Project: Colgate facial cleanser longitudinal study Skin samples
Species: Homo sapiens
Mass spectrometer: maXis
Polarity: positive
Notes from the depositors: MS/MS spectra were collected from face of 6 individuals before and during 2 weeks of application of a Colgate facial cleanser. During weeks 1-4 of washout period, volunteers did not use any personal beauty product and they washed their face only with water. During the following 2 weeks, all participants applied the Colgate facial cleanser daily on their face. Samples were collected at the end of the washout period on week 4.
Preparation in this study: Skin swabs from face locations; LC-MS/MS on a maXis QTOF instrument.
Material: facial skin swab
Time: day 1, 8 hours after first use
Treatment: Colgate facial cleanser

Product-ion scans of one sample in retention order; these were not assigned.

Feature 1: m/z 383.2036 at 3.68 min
123.038:227
179.099:219
203.081:215
242.127:194
249.158:259
250.026:194
261.109:251
285.219:211
321.207:206
363.232:304
381.143:239
381.187:263
381.229:490
383.201:1000

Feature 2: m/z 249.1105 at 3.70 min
152.083:98
174.127:86
205.121:173
219.068:100
233.026:81
233.149:66
234.186:100
249.113:1000

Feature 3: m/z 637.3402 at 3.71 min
93.070:234
115.073:168
124.087:274
133.101:212
155.084:179
208.068:261
227.068:174
261.158:168
321.050:182
325.181:220
334.190:255
347.104:188
349.210:207
637.346:1000

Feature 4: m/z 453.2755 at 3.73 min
103.035:122
117.091:161
133.086:105
155.102:141
177.117:88
215.129:1000
216.130:203
259.150:102
347.211:167
391.246:100
435.254:425
436.265:177
451.268:662
453.281:398

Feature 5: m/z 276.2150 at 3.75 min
87.046:442
101.059:223
113.102:143
119.094:58
125.039:26
135.114:136
141.092:139
149.017:125
173.110:28
175.146:136
181.084:80
193.119:91
217.079:67
276.214:1000

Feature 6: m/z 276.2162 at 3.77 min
87.044:305
127.073:127
129.116:37
159.119:78
206.976:91
229.195:54
229.990:70
239.167:36
242.069:46
253.004:60
257.242:88
276.214:1000

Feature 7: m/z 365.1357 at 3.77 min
99.048:71
115.080:90
117.093:71
123.046:186
153.101:66
167.081:107
181.051:66
189.116:98
201.113:76
267.157:68
306.217:78
330.127:75
349.195:113
365.136:1000

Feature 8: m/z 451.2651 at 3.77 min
143.098:103
199.137:81
206.090:97
261.086:85
283.173:90
319.196:116
389.236:87
395.124:79
417.279:97
431.410:89
433.261:89
449.213:90
449.247:341
451.266:1000

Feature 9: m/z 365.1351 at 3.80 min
101.121:126
123.039:126
167.072:117
179.073:115
181.087:100
284.171:126
287.100:91
306.220:155
329.216:172
347.204:232
349.239:138
363.183:277
363.213:188
365.138:1000

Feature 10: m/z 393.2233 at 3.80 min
149.023:122
154.139:110
156.105:99
161.101:111
167.030:147
173.139:142
238.166:103
259.134:91
308.125:99
335.188:104
347.221:99
373.210:111
391.207:204
393.220:1000

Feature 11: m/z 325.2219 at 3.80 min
95.082:301
136.113:257
166.120:230
193.158:274
194.108:354
229.196:195
233.169:261
265.187:181
280.231:195
286.241:190
311.174:199
323.144:186
323.186:381
325.224:1000

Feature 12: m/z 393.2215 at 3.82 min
93.069:423
149.101:296
179.112:254
204.070:344
249.149:429
307.141:307
321.313:201
335.182:339
336.136:201
349.182:238
378.188:291
391.170:397
391.203:1000
391.255:201

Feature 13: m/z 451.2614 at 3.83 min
141.091:193
165.131:198
168.076:193
191.099:350
236.137:234
265.140:278
273.080:196
287.169:248
292.124:185
292.170:253
325.210:182
334.105:256
449.251:562
451.264:1000

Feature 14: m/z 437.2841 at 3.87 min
111.085:65
177.114:81
203.181:56
231.127:54
233.073:45
245.135:54
265.141:58
285.180:49
292.120:51
420.273:47
421.259:51
435.234:174
435.275:233
437.288:1000

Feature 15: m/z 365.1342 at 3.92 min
167.069:205
177.140:102
193.085:129
227.118:83
237.124:92
243.092:73
243.211:89
253.078:61
267.262:97
290.214:69
306.162:88
321.203:73
363.204:143
365.136:1000

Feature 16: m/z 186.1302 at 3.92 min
95.018:375
107.086:276
115.056:47
120.043:73
127.094:392
163.114:1000
164.110:302
179.976:155
186.128:578

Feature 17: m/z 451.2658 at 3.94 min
147.111:111
167.077:98
197.111:103
229.146:106
240.129:98
251.125:117
269.230:94
295.143:98
334.160:93
372.263:106
393.220:132
447.096:124
449.244:705
451.264:1000

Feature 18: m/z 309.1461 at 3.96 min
107.048:222
123.080:321
135.078:370
139.108:337
165.076:230
175.074:259
181.158:280
209.149:259
221.224:304
251.131:206
293.206:317
307.144:531
307.233:214
309.150:1000

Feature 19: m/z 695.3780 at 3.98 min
123.075:89
133.088:81
153.099:96
177.094:91
193.122:85
211.143:94
322.194:114
335.189:106
351.145:116
367.209:110
383.306:90
387.141:116
693.312:106
695.379:1000

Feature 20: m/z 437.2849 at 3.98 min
134.087:52
137.063:67
155.067:62
209.078:66
213.168:83
247.118:46
301.170:55
353.251:79
407.109:46
419.287:61
420.284:49
435.197:90
435.270:223
437.290:1000

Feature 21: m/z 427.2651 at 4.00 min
95.050:167
100.044:177
136.081:174
143.102:172
162.089:172
176.082:205
187.086:187
194.108:190
197.113:187
209.119:179
273.103:164
287.019:167
425.240:264
427.262:1000

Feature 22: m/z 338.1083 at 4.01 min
97.099:198
125.061:192
126.055:136
151.103:184
180.101:153
187.074:136
189.109:173
197.122:209
242.159:209
249.145:145
252.072:187
293.181:131
317.147:178
338.111:1000

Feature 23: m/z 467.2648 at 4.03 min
134.108:127
144.104:113
195.098:229
199.133:113
212.138:117
251.125:355
252.129:130
294.093:126
295.165:118
449.267:279
450.275:142
465.238:211
465.285:180
467.271:1000

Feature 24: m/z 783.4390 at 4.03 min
99.048:51
107.089:59
117.070:56
125.061:67
179.108:88
197.119:62
207.053:54
225.161:51
317.176:57
435.259:53
620.268:50
643.365:52
781.272:52
783.432:1000

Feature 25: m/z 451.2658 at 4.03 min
101.060:81
107.083:103
139.053:93
245.090:90
251.136:93
277.175:114
283.148:91
293.145:83
335.173:120
336.178:84
435.256:109
449.223:169
449.256:205
451.268:1000

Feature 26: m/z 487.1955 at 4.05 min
137.059:113
167.070:215
184.069:113
206.047:142
261.112:656
314.166:171
325.141:1000
326.140:148
366.397:138
409.294:127
471.256:117
484.250:121
485.239:127
485.269:205

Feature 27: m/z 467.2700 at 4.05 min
100.080:118
121.036:131
125.099:201
180.011:111
182.057:123
189.120:123
193.157:106
251.130:175
261.107:137
299.149:113
449.266:167
451.274:118
465.265:196
467.270:1000

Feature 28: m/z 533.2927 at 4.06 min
81.067:116
89.060:365
90.059:115
131.075:130
133.087:629
177.113:206
191.110:238
203.129:125
251.138:184
261.112:344
275.152:171
515.229:123
531.292:116
533.298:1000

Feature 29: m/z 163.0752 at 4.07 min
105.033:34
163.076:1000

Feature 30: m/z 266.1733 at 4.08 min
113.063:208
117.071:147
153.091:100
167.070:111
167.091:106
189.048:106
209.111:158
231.154:130
235.145:24
249.166:132
266.171:1000

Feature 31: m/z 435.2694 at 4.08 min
159.080:81
167.111:76
171.113:63
175.006:73
199.131:69
226.080:76
231.118:77
245.140:90
262.119:74
277.138:88
361.160:65
402.234:64
433.262:140
435.269:1000

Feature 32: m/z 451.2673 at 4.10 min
133.085:201
167.069:86
183.105:99
205.123:84
291.152:116
309.164:84
335.175:254
335.193:209
336.196:125
393.242:104
417.216:136
432.260:100
449.252:363
451.265:1000

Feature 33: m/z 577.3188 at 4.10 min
89.047:125
91.057:115
133.084:420
177.115:202
195.030:111
221.133:139
252.114:118
261.109:257
283.172:114
313.112:112
337.101:838
338.103:280
575.316:184
577.323:1000

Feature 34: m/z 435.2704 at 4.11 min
149.060:53
189.005:77
192.980:51
194.161:57
227.124:83
261.112:77
293.164:56
296.237:84
322.116:54
401.218:75
417.272:62
433.224:76
433.261:109
435.266:1000

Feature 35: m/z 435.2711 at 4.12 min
186.096:57
230.137:72
247.161:68
251.123:63
261.115:53
317.176:73
335.181:96
359.235:53
361.155:54
394.144:62
417.271:71
433.215:111
433.250:184
435.270:1000

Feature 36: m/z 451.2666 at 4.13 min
112.122:82
177.113:113
181.069:109
250.149:78
251.124:179
252.133:87
261.111:124
280.120:66
291.151:71
309.169:71
347.168:110
433.266:91
449.255:417
451.265:1000

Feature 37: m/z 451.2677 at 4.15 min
121.039:139
139.051:226
167.072:237
175.077:137
178.113:110
227.107:154
239.130:114
251.128:272
273.182:120
310.172:201
392.209:114
449.248:280
449.304:129
451.273:1000

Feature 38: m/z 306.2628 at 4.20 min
95.049:102
132.043:126
133.082:78
177.166:105
192.180:99
205.192:74
214.215:96
223.213:96
265.034:24
287.163:86
289.130:61
289.289:78
297.340:34
306.265:1000

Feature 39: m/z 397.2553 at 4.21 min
109.100:56
121.105:43
127.076:42
163.084:41
175.037:63
184.077:56
189.056:36
208.112:51
210.082:36
211.099:40
233.185:38
245.125:56
359.266:89
397.254:1000

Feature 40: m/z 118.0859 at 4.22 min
116.053:147
118.087:1000

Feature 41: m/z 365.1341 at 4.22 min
95.083:227
161.129:120
167.070:302
195.074:83
205.156:148
207.128:88
256.160:116
271.174:158
293.193:90
321.215:107
323.158:99
347.184:99
363.207:83
365.130:1000

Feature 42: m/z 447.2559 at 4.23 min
109.065:38
132.097:29
135.079:33
193.044:26
200.100:34
253.211:34
255.090:26
289.176:28
294.144:26
399.215:27
430.291:28
445.221:31
445.268:50
447.257:1000

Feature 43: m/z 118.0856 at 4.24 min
118.086:1000
118.121:285
118.270:93

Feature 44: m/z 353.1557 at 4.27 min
87.039:198
94.068:198
169.044:107
173.092:104
173.128:186
235.133:208
237.114:191
281.226:144
293.167:47
311.120:99
351.178:271
351.210:1000
353.160:883

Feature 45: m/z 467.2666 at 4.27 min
113.073:194
123.043:183
133.085:161
143.105:1000
177.116:238
184.069:168
193.120:161
211.070:155
251.105:148
275.187:166
429.306:152
449.266:188
465.247:305
467.272:505

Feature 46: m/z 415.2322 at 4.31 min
123.080:470
135.112:500
155.106:560
161.061:440
181.048:540
208.104:540
210.157:900
217.121:540
227.128:1000
235.125:530
298.096:480
324.998:450
385.222:610
397.212:640

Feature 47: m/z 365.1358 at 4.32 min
143.108:141
165.095:98
167.073:143
193.123:76
208.209:93
233.158:86
243.106:91
284.172:65
299.185:83
349.211:83
350.237:76
363.165:77
363.215:104
365.135:1000

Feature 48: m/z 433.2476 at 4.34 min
142.119:159
149.095:219
209.115:166
227.124:1000
245.142:963
290.205:176
293.208:195
357.206:198
387.233:163
396.272:215
397.221:419
415.235:858
416.229:622
428.993:156

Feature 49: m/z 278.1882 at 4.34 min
91.052:522
95.085:343
109.065:386
117.074:400
150.021:400
179.083:364
185.014:457
204.091:293
205.088:493
233.127:393
234.140:1000
236.072:464
237.110:321
260.082:500

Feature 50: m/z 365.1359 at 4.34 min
142.096:99
147.078:106
157.097:143
167.070:127
167.110:99
173.132:93
178.996:90
197.075:95
305.171:117
307.188:197
328.244:82
340.168:82
363.211:133
365.131:1000

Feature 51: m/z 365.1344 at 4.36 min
109.102:161
167.071:130
203.104:142
215.040:130
223.127:133
264.170:135
278.230:126
282.089:166
283.084:135
287.163:133
295.163:140
300.245:145
328.171:187
365.133:1000

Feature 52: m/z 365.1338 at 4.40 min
95.047:126
97.100:150
107.082:110
181.084:90
192.151:110
199.110:120
227.090:90
277.140:110
281.070:83
288.997:147
293.208:90
318.203:122
363.210:193
365.131:1000

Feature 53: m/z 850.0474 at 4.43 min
154.995:65
229.908:58
233.145:60
282.136:66
299.925:64
319.950:66
563.979:59
635.978:68
655.982:76
719.411:67
808.006:1000
809.013:230
840.521:63
850.051:393

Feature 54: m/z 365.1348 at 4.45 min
143.110:161
149.056:152
233.078:140
250.162:167
267.109:146
273.177:140
288.188:152
317.193:164
331.145:181
333.127:140
341.963:143
345.254:202
363.213:219
365.138:1000

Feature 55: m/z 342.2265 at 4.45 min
125.093:361
132.089:206
163.076:1000
183.130:233
185.156:276
189.118:327
193.155:397
200.143:227
205.158:215
228.122:458
238.213:282
250.178:467
268.187:285
324.217:960

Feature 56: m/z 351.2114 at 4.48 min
123.043:137
135.083:170
161.092:95
212.140:137
226.002:135
228.172:89
260.184:58
331.190:70
333.181:83
335.211:75
339.214:110
349.198:362
349.275:108
351.210:1000

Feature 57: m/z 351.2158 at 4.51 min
125.098:73
173.104:87
181.072:79
189.094:67
219.094:92
220.158:86
230.125:79
241.197:78
293.175:69
311.190:67
326.169:107
327.160:74
349.203:204
351.212:1000

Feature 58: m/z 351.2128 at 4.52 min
145.046:67
184.073:103
207.103:63
223.135:67
245.042:66
262.107:73
263.175:89
281.092:103
284.078:119
293.176:59
323.112:71
327.178:71
349.210:201
351.213:1000

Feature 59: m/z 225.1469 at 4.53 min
127.107:506
155.070:1000
198.979:699

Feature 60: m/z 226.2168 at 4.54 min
95.092:89
124.084:114
161.969:93
185.096:82
204.967:89
210.119:94
226.219:1000

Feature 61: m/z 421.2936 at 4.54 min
99.042:75
205.128:81
243.141:70
249.122:74
263.174:66
301.175:69
305.187:61
339.199:82
353.296:70
363.214:63
419.197:74
419.247:247
419.283:100
421.294:1000

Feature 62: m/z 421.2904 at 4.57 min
109.105:115
117.069:92
163.084:125
167.068:141
213.220:119
235.123:83
245.075:85
319.162:119
319.195:97
402.304:102
419.208:129
419.234:130
419.273:293
421.296:1000

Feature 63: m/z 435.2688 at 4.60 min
121.033:570
213.125:459
238.056:548
283.204:467
285.217:474
297.177:904
301.178:437
361.184:541
399.237:585
400.236:585
405.276:593
423.103:444
433.215:518
433.251:1000

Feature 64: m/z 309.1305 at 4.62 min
133.063:39
145.103:68
157.104:63
174.135:64
181.083:86
191.098:69
221.100:45
235.074:61
237.159:97
281.110:43
292.203:86
293.218:65
307.154:64
309.130:1000

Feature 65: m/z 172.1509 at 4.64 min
100.079:418
114.091:376
128.100:81
129.109:197
142.125:1000
156.142:110
166.162:96
170.158:295
172.151:570

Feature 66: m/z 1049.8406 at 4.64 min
235.130:48
240.234:308
241.237:123
262.215:164
263.219:80
307.273:171
339.245:46
343.295:246
365.202:46
365.277:1000
366.286:304
707.570:728
708.571:345
709.563:160

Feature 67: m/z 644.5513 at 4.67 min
123.074:170
165.097:158
177.112:180
188.099:158
240.230:1000
302.266:293
335.222:151
343.267:149
343.303:525
344.309:154
360.160:147
361.192:144
518.320:144
641.372:187

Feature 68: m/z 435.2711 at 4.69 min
135.032:75
141.161:78
150.064:116
186.137:72
198.033:72
216.969:70
241.179:80
247.131:94
319.196:88
399.284:77
413.286:75
433.222:70
433.255:163
435.271:1000

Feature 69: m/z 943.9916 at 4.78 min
95.050:110
123.039:121
209.159:125
240.247:127
274.274:107
284.105:156
293.116:112
324.152:103
333.160:110
365.156:96
383.110:107
405.263:132
491.278:94
943.982:1000

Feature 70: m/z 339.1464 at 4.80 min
85.102:103
109.105:73
180.978:248
191.144:84
198.989:1000
199.997:146
219.139:72
275.163:83
292.230:100
301.246:109
303.197:70
321.236:95
337.107:218
337.164:90

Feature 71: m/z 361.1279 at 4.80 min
113.131:264
135.111:284
137.088:243
164.077:230
194.060:209
202.963:1000
203.137:251
253.122:301
263.160:473
287.279:276
300.172:305
320.168:268
359.275:368
361.130:527

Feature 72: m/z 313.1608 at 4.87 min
149.056:275
151.109:54
165.018:63
183.100:48
203.147:74
217.152:39
233.163:77
239.199:39
255.133:56
294.247:44
296.214:107
297.144:45
297.237:47
313.161:1000

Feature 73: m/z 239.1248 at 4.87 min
105.030:107
109.100:43
137.090:117
163.074:182
198.958:76
221.219:122
239.122:1000

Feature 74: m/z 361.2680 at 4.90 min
97.062:55
99.041:91
115.090:76
125.057:61
163.078:62
201.170:78
203.146:73
215.156:59
226.215:1000
227.213:135
303.238:75
325.259:59
359.199:139
361.268:189

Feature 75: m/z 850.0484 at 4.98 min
142.938:45
175.989:81
227.924:55
228.909:47
297.114:47
340.160:46
429.944:65
655.986:70
675.974:155
695.974:53
696.029:48
807.997:1000
808.997:162
850.046:335

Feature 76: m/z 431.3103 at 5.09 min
89.062:171
135.113:231
145.055:193
171.136:551
215.129:196
227.005:193
250.111:162
251.086:212
254.248:355
298.278:851
299.275:182
312.252:1000
313.256:366
431.305:681

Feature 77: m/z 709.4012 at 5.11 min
109.065:83
203.122:87
208.927:82
224.147:70
242.198:96
249.110:134
283.081:96
308.201:99
387.259:79
427.202:96
469.325:74
651.368:89
663.312:75
709.397:1000

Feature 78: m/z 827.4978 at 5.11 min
125.097:83
173.097:89
191.147:124
213.166:88
231.121:91
239.133:109
259.150:88
289.175:103
395.238:161
515.186:115
516.184:150
589.356:91
825.484:93
827.494:1000

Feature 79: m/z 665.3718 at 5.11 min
99.048:400
112.037:265
123.035:286
207.102:290
241.161:326
353.130:678
354.136:375
355.196:241
375.227:265
457.259:278
628.319:265
633.306:367
663.424:367
665.372:1000

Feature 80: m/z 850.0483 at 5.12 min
171.143:87
175.986:35
236.958:33
245.934:35
297.935:32
299.924:41
339.933:47
451.960:55
523.959:43
583.988:33
675.982:118
808.000:1000
809.000:182
850.051:257

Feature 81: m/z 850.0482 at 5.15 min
227.925:53
299.937:44
319.929:44
523.952:33
543.968:78
675.987:118
695.993:39
808.000:1000
809.005:127
850.049:267

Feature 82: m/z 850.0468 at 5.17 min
221.948:45
227.927:46
228.906:45
246.915:46
319.932:103
411.937:45
431.940:53
563.971:81
583.967:92
675.984:77
676.987:60
808.001:1000
809.003:204
850.047:322

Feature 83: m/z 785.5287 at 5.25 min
241.183:30
268.262:1000
269.267:178
371.326:825
372.330:221
437.192:93

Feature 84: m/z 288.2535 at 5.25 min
88.072:153
93.069:151
106.086:516
120.957:182
125.100:148
175.158:172
215.184:130
216.074:108
218.156:159
227.196:328
239.232:111
253.219:172
270.235:127
288.257:1000

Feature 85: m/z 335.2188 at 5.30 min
125.096:166
135.122:142
205.156:180
239.193:64
273.137:198
316.208:46
317.207:134
318.213:67
319.213:121
333.221:102
335.217:1000

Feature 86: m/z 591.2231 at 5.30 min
137.060:1000
151.077:223
165.087:204
167.073:223
175.070:261
201.054:226
206.049:217
247.058:692
248.058:610
299.158:274
311.128:330
321.210:233
327.155:550
417.138:208

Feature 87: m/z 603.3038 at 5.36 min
89.058:197
133.087:233
145.048:207
177.113:224
225.006:1000
229.216:414
273.242:372
274.249:234
283.174:231
357.082:406
423.332:756
424.330:237
463.145:355
603.307:672

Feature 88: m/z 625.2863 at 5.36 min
175.070:33
309.945:31
329.962:33
445.316:510
446.318:121
499.326:49
527.318:700
528.320:131
529.323:43
540.021:68
545.332:73
622.028:497
623.030:204
625.285:1000

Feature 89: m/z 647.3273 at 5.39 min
145.050:411
177.110:268
206.996:391
225.006:1000
226.014:276
229.213:490
269.043:214
273.243:398
313.059:234
335.223:221
357.082:521
467.351:320
499.332:245
507.174:365

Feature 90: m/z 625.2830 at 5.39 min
95.088:60
189.019:56
271.929:73
285.946:64
289.954:72
290.924:83
351.148:61
411.979:86
455.990:94
527.316:165
558.024:81
622.026:1000
623.029:379
625.285:61

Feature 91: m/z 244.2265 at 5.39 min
95.044:321
121.064:246
125.095:342
187.102:242
225.188:262
226.179:262
227.205:258
244.230:1000
